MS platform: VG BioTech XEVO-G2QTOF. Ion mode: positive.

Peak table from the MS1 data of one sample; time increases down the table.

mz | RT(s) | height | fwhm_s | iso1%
295.228 | 396 | 1.8e2 | 6 | -
326.088 | 397 | 2.9e2 | 5 | -
475.172 | 397 | 2.8e2 | 6 | -
544.234 | 397 | 2.1e2 | 4 | -
1060.356 | 397 | 1.9e2 | 2 | -
569.233 | 397 | 1.2e2 | 3 | -
1022.397 | 397 | 3.2e2 | 5 | -
594.194 | 397 | 1.5e2 | 3 | -
190.960 | 397 | 1.2e2 | 6 | -
556.253 | 398 | 4.0e2 | 5 | -
513.216 | 398 | 3.3e2 | 3 | -
1038.407 | 398 | 3.2e2 | 3 | -
551.167 | 398 | 3.0e2 | 5 | -
324.097 | 398 | 2.8e2 | 6 | -
535.249 | 398 | 2.2e2 | 5 | -
304.572 | 398 | 1.8e2 | 5 | -
547.151 | 398 | 1.6e2 | 4 | -
491.163 | 398 | 1.5e2 | 4 | -
566.157 | 398 | 1.3e2 | 8 | -
183.138 | 398 | 1.3e2 | 10 | -
287.605 | 398 | 1.2e2 | 4 | -
565.141 | 399 | 4.0e2 | 4 | 32
334.085 | 399 | 3.8e2 | 4 | 29
595.266 | 399 | 3.3e2 | 4 | -
535.232 | 399 | 2.4e2 | 4 | -
581.251 | 399 | 2.1e2 | 3 | -
568.212 | 399 | 1.6e2 | 6 | -
112.021 | 400 | 3.8e2 | 4 | -
163.042 | 401 | 2.7e2 | 6 | -
130.967 | 401 | 2.1e2 | 5 | -
512.191 | 401 | 2.0e2 | 1 | -
169.980 | 401 | 1.9e2 | 4 | -
525.215 | 401 | 1.2e2 | 3 | -
139.986 | 401 | 2.2e2 | 5 | -
148.062 | 401 | 1.5e2 | 7 | -
512.210 | 401 | 1.4e2 | 3 | -
828.374 | 401 | 1.3e2 | 4 | -
836.419 | 402 | 2.7e2 | 6 | -
509.192 | 402 | 2.3e2 | 3 | -
467.248 | 402 | 1.9e2 | 4 | -
156.991 | 402 | 2.2e2 | 3 | -
295.227 | 402 | 2.1e2 | 4 | -
355.099 | 402 | 1.7e2 | 11 | -
113.016 | 404 | 2.1e2 | 3 | -
139.989 | 404 | 2.1e2 | 1 | -
195.994 | 404 | 1.2e2 | 11 | -
130.966 | 404 | 1.8e2 | 6 | -
188.955 | 404 | 1.8e2 | 4 | -
165.981 | 404 | 1.4e2 | 4 | -
158.007 | 405 | 4.0e2 | 1 | -
147.930 | 405 | 2.8e2 | 1 | -
130.050 | 405 | 2.4e2 | 2 | -
449.105 | 405 | 2.3e2 | 4 | -
541.222 | 405 | 1.8e2 | 4 | -
128.950 | 405 | 1.8e2 | 1 | -
182.960 | 405 | 1.2e2 | 5 | -
110.022 | 405 | 2.8e2 | 6 | -
186.985 | 405 | 1.7e2 | 5 | -
102.013 | 405 | 1.2e2 | 8 | -
140.991 | 405 | 1.2e2 | 2 | -
184.989 | 405 | 2.7e2 | 6 | -
94.047 | 405 | 1.3e2 | 1 | -
111.524 | 405 | 2.3e2 | 2 | -
186.956 | 405 | 2.0e2 | 2 | -
223.991 | 406 | 1.4e2 | 2 | -
586.285 | 406 | 1.2e2 | 2 | -
528.194 | 406 | 2.7e2 | 1 | -
449.111 | 406 | 1.8e2 | 4 | -
112.520 | 406 | 1.7e2 | 2 | -
190.958 | 406 | 1.4e2 | 2 | -
182.985 | 406 | 1.2e2 | 6 | -
143.040 | 406 | 1.8e2 | 6 | -
223.988 | 406 | 1.8e2 | 7 | -
510.196 | 407 | 1.8e2 | 2 | -
171.992 | 407 | 1.4e2 | 2 | -
90.505 | 407 | 3.7e2 | 2 | -
510.178 | 407 | 3.4e2 | 3 | -
169.976 | 407 | 2.5e2 | 4 | -
528.210 | 407 | 2.3e2 | 2 | -
156.990 | 407 | 1.8e2 | 1 | -
195.996 | 407 | 1.7e2 | 1 | -
190.962 | 407 | 1.5e2 | 1 | -
158.987 | 408 | 1.6e2 | 1 | -
130.052 | 408 | 1.3e2 | 3 | -
511.196 | 408 | 1.3e2 | 3 | -
171.143 | 408 | 1.7e2 | 2 | -
151.036 | 408 | 1.5e2 | 2 | -
130.965 | 408 | 2.1e2 | 2 | -
148.061 | 408 | 2.1e2 | 1 | -
171.139 | 408 | 1.4e2 | 2 | -
147.931 | 409 | 2.3e2 | 4 | -
149.929 | 409 | 1.9e2 | 3 | -
102.013 | 409 | 1.5e2 | 3 | -
111.522 | 409 | 2.5e2 | 3 | -
186.986 | 409 | 1.5e2 | 1 | -
183.138 | 409 | 1.3e2 | 2 | -
171.154 | 409 | 1.2e2 | 3 | -
190.957 | 409 | 1.5e2 | 3 | -
421.244 | 410 | 1.3e2 | 1 | -
89.506 | 410 | 1.7e2 | 1 | -
139.987 | 410 | 2.3e2 | 7 | -
922.411 | 410 | 1.9e2 | 3 | -
510.192 | 410 | 1.7e2 | 3 | -
163.039 | 410 | 3.2e2 | 4 | -
421.234 | 410 | 2.4e2 | 2 | -
566.206 | 410 | 1.9e2 | 1 | -
91.504 | 410 | 1.4e2 | 6 | -
607.161 | 411 | 2.0e2 | 2 | -
182.960 | 411 | 1.8e2 | 2 | -
188.961 | 411 | 1.5e2 | 4 | -
182.985 | 411 | 1.5e2 | 5 | -
171.993 | 411 | 1.5e2 | 5 | -
155.106 | 411 | 3.1e2 | 2 | -
109.101 | 411 | 1.9e2 | 2 | -
369.201 | 411 | 1.6e2 | 2 | -
565.211 | 412 | 3.4e2 | 5 | -
293.210 | 412 | 2.9e2 | 1 | -
169.977 | 412 | 2.2e2 | 5 | -
183.137 | 412 | 2.0e2 | 1 | -
527.186 | 412 | 1.8e2 | 1 | -
141.980 | 412 | 1.2e2 | 4 | -
509.164 | 412 | 1.8e2 | 2 | -
421.236 | 412 | 2.2e2 | 1 | -
186.951 | 412 | 1.8e2 | 3 | -
140.995 | 412 | 1.4e2 | 5 | -
163.034 | 412 | 2.4e2 | 4 | -
143.041 | 412 | 1.8e2 | 2 | -
149.931 | 412 | 1.4e2 | 1 | -
153.129 | 413 | 1.7e2 | 3 | -
586.219 | 413 | 1.4e2 | 3 | -
253.176 | 413 | 1.2e2 | 3 | -
110.019 | 414 | 3.6e2 | 5 | -
169.981 | 414 | 2.7e2 | 3 | -
113.017 | 414 | 1.7e2 | 6 | -
112.517 | 414 | 2.6e2 | 4 | -
155.109 | 414 | 1.5e2 | 3 | -
293.212 | 415 | 1.6e2 | 1 | -
175.149 | 415 | 1.6e2 | 4 | -
269.216 | 415 | 1.3e2 | 1 | -
689.338 | 415 | 1.8e2 | 1 | -
139.987 | 415 | 3.0e2 | 10 | -
112.520 | 415 | 2.0e2 | 4 | -
147.928 | 415 | 1.8e2 | 2 | -
156.991 | 415 | 1.8e2 | 3 | -
186.956 | 415 | 1.7e2 | 1 | -
228.193 | 416 | 3.3e2 | 4 | -
130.968 | 416 | 1.9e2 | 1 | -
181.122 | 416 | 4.1e2 | 4 | -
195.996 | 416 | 1.9e2 | 2 | -
671.343 | 416 | 1.9e2 | 2 | -
169.124 | 416 | 1.4e2 | 2 | -
153.012 | 416 | 1.3e2 | 2 | -
199.131 | 417 | 1.9e2 | 3 | -
147.116 | 417 | 1.3e2 | 7 | -
190.957 | 417 | 1.5e2 | 2 | -
184.987 | 417 | 3.5e2 | 3 | -
158.152 | 417 | 3.7e2 | 4 | -
128.949 | 417 | 1.9e2 | 1 | -
171.148 | 417 | 1.7e2 | 9 | -
102.012 | 417 | 1.2e2 | 3 | -
676.276 | 417 | 1.9e2 | 2 | -
675.281 | 418 | 2.3e2 | 2 | -
130.048 | 418 | 1.9e2 | 2 | -
143.041 | 418 | 1.6e2 | 1 | -
182.962 | 418 | 1.5e2 | 2 | -
158.157 | 418 | 2.5e2 | 1 | -
149.930 | 418 | 2.1e2 | 6 | -
677.271 | 418 | 2.0e2 | 1 | -
253.213 | 418 | 2.0e2 | 3 | -
106.084 | 418 | 1.2e2 | 2 | -
111.521 | 418 | 2.6e2 | 3 | -
228.192 | 418 | 1.7e2 | 3 | -
141.984 | 418 | 1.4e2 | 2 | -
188.958 | 418 | 1.3e2 | 3 | -
449.102 | 418 | 1.2e2 | 4 | -
90.506 | 419 | 2.8e2 | 7 | -
509.185 | 419 | 1.6e2 | 2 | -
675.262 | 419 | 3.6e2 | 4 | -
178.990 | 419 | 1.8e2 | 2 | -
140.992 | 419 | 1.3e2 | 2 | -
171.143 | 419 | 1.8e2 | 3 | -
167.012 | 419 | 1.4e2 | 2 | -
154.989 | 419 | 1.2e2 | 2 | -
449.109 | 420 | 1.6e2 | 7 | -
295.230 | 420 | 1.5e2 | 2 | -
156.987 | 420 | 2.2e2 | 1 | -
112.517 | 420 | 2.1e2 | 1 | -
130.966 | 420 | 1.8e2 | 8 | -
130.052 | 420 | 1.3e2 | 2 | -
165.126 | 420 | 1.2e2 | 3 | -
163.038 | 420 | 3.0e2 | 7 | -
90.508 | 420 | 2.2e2 | 2 | -
188.956 | 420 | 2.0e2 | 3 | -
148.060 | 421 | 2.7e2 | 1 | -
149.132 | 421 | 1.4e2 | 1 | -
154.992 | 421 | 1.2e2 | 2 | -
186.978 | 421 | 2.2e2 | 4 | -
355.095 | 421 | 1.6e2 | 2 | -
190.958 | 421 | 1.4e2 | 2 | -
147.933 | 421 | 2.3e2 | 2 | -
182.960 | 421 | 1.8e2 | 3 | -
91.503 | 421 | 1.7e2 | 2 | -
156.995 | 421 | 1.4e2 | 2 | -
182.985 | 421 | 1.2e2 | 4 | -
171.996 | 421 | 1.3e2 | 2 | -
280.099 | 422 | 3.0e2 | 3 | -
190.954 | 422 | 1.8e2 | 1 | -
223.064 | 422 | 3.0e2 | 4 | -
111.518 | 422 | 2.6e2 | 3 | -
147.929 | 422 | 2.0e2 | 3 | -
343.228 | 422 | 1.3e2 | 3 | -
182.987 | 423 | 2.1e2 | 3 | -
147.112 | 423 | 1.7e2 | 3 | -
295.226 | 423 | 1.7e2 | 5 | -
211.171 | 423 | 1.6e2 | 2 | -
199.169 | 423 | 1.5e2 | 6 | -
128.950 | 423 | 1.9e2 | 3 | -
190.955 | 423 | 1.4e2 | 5 | -
156.992 | 425 | 1.4e2 | 3 | -
183.138 | 425 | 2.1e2 | 7 | -
186.982 | 425 | 2.0e2 | 7 | -
163.039 | 425 | 1.8e2 | 5 | -
94.046 | 425 | 1.3e2 | 5 | -
141.984 | 425 | 1.7e2 | 3 | -
89.506 | 425 | 1.4e2 | 3 | -
110.020 | 426 | 3.3e2 | 9 | -
449.104 | 426 | 2.0e2 | 4 | -
251.200 | 426 | 1.2e2 | 6 | -
199.166 | 426 | 1.3e2 | 2 | -
188.957 | 426 | 2.4e2 | 1 | -
113.015 | 426 | 2.1e2 | 2 | -
195.993 | 426 | 2.0e2 | 2 | -
253.214 | 426 | 1.7e2 | 1 | -
214.086 | 426 | 1.7e2 | 2 | -
154.992 | 426 | 1.2e2 | 4 | -
102.034 | 427 | 1.6e2 | 2 | -
90.506 | 427 | 2.3e2 | 5 | -
112.520 | 427 | 2.0e2 | 1 | -
156.990 | 427 | 1.8e2 | 2 | -
147.928 | 427 | 1.4e2 | 2 | -
126.972 | 427 | 1.2e2 | 2 | -
167.144 | 427 | 2.4e2 | 1 | -
186.957 | 428 | 2.3e2 | 4 | -
199.169 | 428 | 2.1e2 | 2 | -
186.978 | 428 | 2.9e2 | 2 | -
130.008 | 428 | 2.7e2 | 2 | -
184.981 | 428 | 1.9e2 | 2 | -
163.035 | 428 | 1.6e2 | 3 | -
255.156 | 428 | 1.7e2 | 2 | -
140.997 | 428 | 1.5e2 | 3 | -
139.992 | 428 | 2.2e2 | 2 | -
184.991 | 428 | 1.4e2 | 2 | -
190.959 | 428 | 1.2e2 | 2 | -
167.147 | 429 | 1.5e2 | 2 | -
149.932 | 429 | 2.0e2 | 3 | -
295.230 | 429 | 1.8e2 | 1 | -
171.149 | 429 | 1.4e2 | 3 | -
139.988 | 429 | 2.8e2 | 9 | -
169.979 | 429 | 2.3e2 | 4 | -
255.150 | 429 | 2.0e2 | 1 | -
199.166 | 429 | 1.6e2 | 3 | -
449.110 | 430 | 2.9e2 | 3 | -
163.040 | 430 | 2.7e2 | 5 | -
293.211 | 430 | 1.7e2 | 3 | -
130.049 | 430 | 1.8e2 | 3 | -
165.982 | 430 | 1.3e2 | 2 | -
102.012 | 430 | 1.3e2 | 1 | -
147.933 | 430 | 1.9e2 | 2 | -
156.990 | 430 | 1.8e2 | 1 | -
267.192 | 430 | 1.4e2 | 2 | -
130.008 | 431 | 2.7e2 | 3 | -
167.142 | 431 | 2.1e2 | 4 | -
111.521 | 431 | 3.6e2 | 6 | -
223.991 | 431 | 2.6e2 | 1 | -
112.521 | 431 | 2.2e2 | 2 | -
94.044 | 431 | 1.6e2 | 3 | -
153.127 | 431 | 1.5e2 | 3 | -
188.957 | 432 | 2.6e2 | 2 | -
130.966 | 432 | 2.6e2 | 1 | -
141.983 | 432 | 1.6e2 | 4 | -
253.221 | 432 | 1.5e2 | 2 | -
355.102 | 432 | 1.4e2 | 1 | -
185.152 | 432 | 3.4e2 | 3 | -
223.984 | 432 | 1.7e2 | 3 | -
199.987 | 432 | 1.4e2 | 1 | -
131.532 | 432 | 1.3e2 | 2 | -
90.504 | 433 | 2.6e2 | 2 | -
211.172 | 433 | 1.4e2 | 5 | -
167.140 | 433 | 1.7e2 | 2 | -
449.103 | 433 | 2.2e2 | 5 | -
169.976 | 433 | 2.2e2 | 4 | -
223.989 | 434 | 1.8e2 | 3 | -
190.959 | 434 | 1.7e2 | 3 | -
467.247 | 435 | 3.2e2 | 3 | -
141.983 | 435 | 1.9e2 | 2 | -
186.981 | 435 | 2.4e2 | 3 | -
147.931 | 436 | 2.0e2 | 3 | -
113.016 | 436 | 1.6e2 | 5 | -
237.187 | 436 | 1.5e2 | 5 | -
158.985 | 436 | 1.2e2 | 5 | -
111.519 | 436 | 3.0e2 | 4 | -
178.990 | 436 | 1.6e2 | 1 | -
184.985 | 436 | 4.3e2 | 16 | -
186.957 | 436 | 2.9e2 | 2 | -
112.519 | 436 | 2.2e2 | 3 | -
158.002 | 437 | 4.4e2 | 7 | -
130.964 | 437 | 1.3e2 | 1 | -
199.170 | 437 | 2.2e2 | 4 | -
128.952 | 438 | 1.3e2 | 4 | -
111.523 | 438 | 2.7e2 | 2 | -
269.212 | 438 | 1.5e2 | 3 | -
253.218 | 438 | 1.8e2 | 4 | -
143.041 | 439 | 1.7e2 | 2 | -
165.980 | 439 | 1.6e2 | 3 | -
149.931 | 439 | 1.5e2 | 8 | -
130.967 | 439 | 1.8e2 | 5 | -
211.169 | 439 | 1.7e2 | 2 | -
186.955 | 440 | 2.1e2 | 3 | -
143.037 | 440 | 1.5e2 | 3 | -
209.153 | 440 | 1.3e2 | 2 | -
156.986 | 440 | 1.2e2 | 3 | -
90.506 | 440 | 3.4e2 | 8 | -
130.010 | 440 | 1.6e2 | 1 | -
223.989 | 440 | 2.3e2 | 5 | -
153.130 | 440 | 1.6e2 | 2 | -
182.986 | 441 | 1.7e2 | 1 | -
139.984 | 441 | 2.0e2 | 1 | -
199.173 | 441 | 1.5e2 | 1 | -
499.232 | 441 | 2.8e2 | 5 | 32
130.008 | 441 | 3.1e2 | 5 | -
230.246 | 441 | 1.9e2 | 3 | -
182.957 | 441 | 1.6e2 | 2 | -
158.005 | 442 | 3.1e2 | 2 | -
169.978 | 442 | 2.7e2 | 2 | -
251.203 | 442 | 1.6e2 | 2 | -
130.052 | 442 | 1.3e2 | 2 | -
199.168 | 442 | 1.8e2 | 4 | -
112.518 | 442 | 2.4e2 | 1 | -
128.951 | 442 | 1.8e2 | 2 | -
178.993 | 442 | 1.3e2 | 1 | -
113.016 | 442 | 1.8e2 | 6 | -
190.958 | 442 | 1.5e2 | 2 | -
140.994 | 442 | 1.4e2 | 2 | -
90.503 | 443 | 3.2e2 | 5 | -
253.217 | 443 | 1.7e2 | 5 | -
186.960 | 443 | 1.6e2 | 4 | -
131.531 | 443 | 1.4e2 | 6 | -
153.126 | 443 | 1.6e2 | 1 | -
178.988 | 443 | 1.5e2 | 2 | -
186.982 | 444 | 2.0e2 | 5 | -
158.002 | 444 | 4.2e2 | 16 | -
156.991 | 444 | 2.0e2 | 7 | -
171.144 | 446 | 1.4e2 | 4 | -
190.956 | 446 | 1.7e2 | 1 | -
167.144 | 447 | 1.3e2 | 7 | -
251.198 | 447 | 1.2e2 | 2 | -
158.005 | 447 | 3.1e2 | 2 | -
223.096 | 447 | 2.5e2 | 5 | -
94.044 | 447 | 1.2e2 | 5 | -
130.009 | 448 | 3.1e2 | 2 | -
163.040 | 448 | 2.6e2 | 5 | -
110.020 | 449 | 3.2e2 | 8 | -
199.171 | 449 | 1.6e2 | 5 | -
148.058 | 449 | 1.5e2 | 5 | -
171.149 | 449 | 1.5e2 | 2 | -
158.986 | 449 | 1.3e2 | 4 | -
188.962 | 449 | 1.4e2 | 5 | -
89.509 | 449 | 1.4e2 | 3 | -
171.995 | 449 | 1.3e2 | 2 | -
253.218 | 450 | 2.1e2 | 4 | -
130.005 | 450 | 1.9e2 | 2 | -
251.202 | 450 | 1.7e2 | 2 | -
147.929 | 450 | 1.6e2 | 4 | -
178.055 | 450 | 1.5e2 | 1 | -
150.024 | 450 | 1.3e2 | 1 | -
141.984 | 451 | 2.1e2 | 2 | -
355.104 | 451 | 1.3e2 | 4 | -
147.933 | 451 | 1.6e2 | 1 | -
223.989 | 452 | 1.9e2 | 4 | -
128.948 | 452 | 1.8e2 | 1 | -
182.990 | 452 | 1.2e2 | 2 | -
195.991 | 452 | 1.6e2 | 2 | -
154.990 | 452 | 1.3e2 | 4 | -
139.987 | 452 | 3.8e2 | 13 | -
112.518 | 452 | 2.2e2 | 5 | -
113.017 | 452 | 1.7e2 | 2 | -
90.506 | 452 | 4.2e2 | 5 | -
167.144 | 452 | 1.4e2 | 1 | -
269.215 | 453 | 1.8e2 | 3 | -
580.325 | 453 | 1.8e2 | 2 | -
169.977 | 453 | 1.2e2 | 3 | -
225.189 | 453 | 1.5e2 | 3 | -
130.964 | 453 | 1.4e2 | 3 | -
151.031 | 453 | 1.3e2 | 2 | -
149.935 | 453 | 1.3e2 | 4 | -
90.509 | 453 | 1.7e2 | 2 | -
188.956 | 453 | 1.5e2 | 5 | -
182.962 | 453 | 1.6e2 | 5 | -
131.534 | 453 | 1.4e2 | 4 | -
163.039 | 455 | 3.2e2 | 2 | -
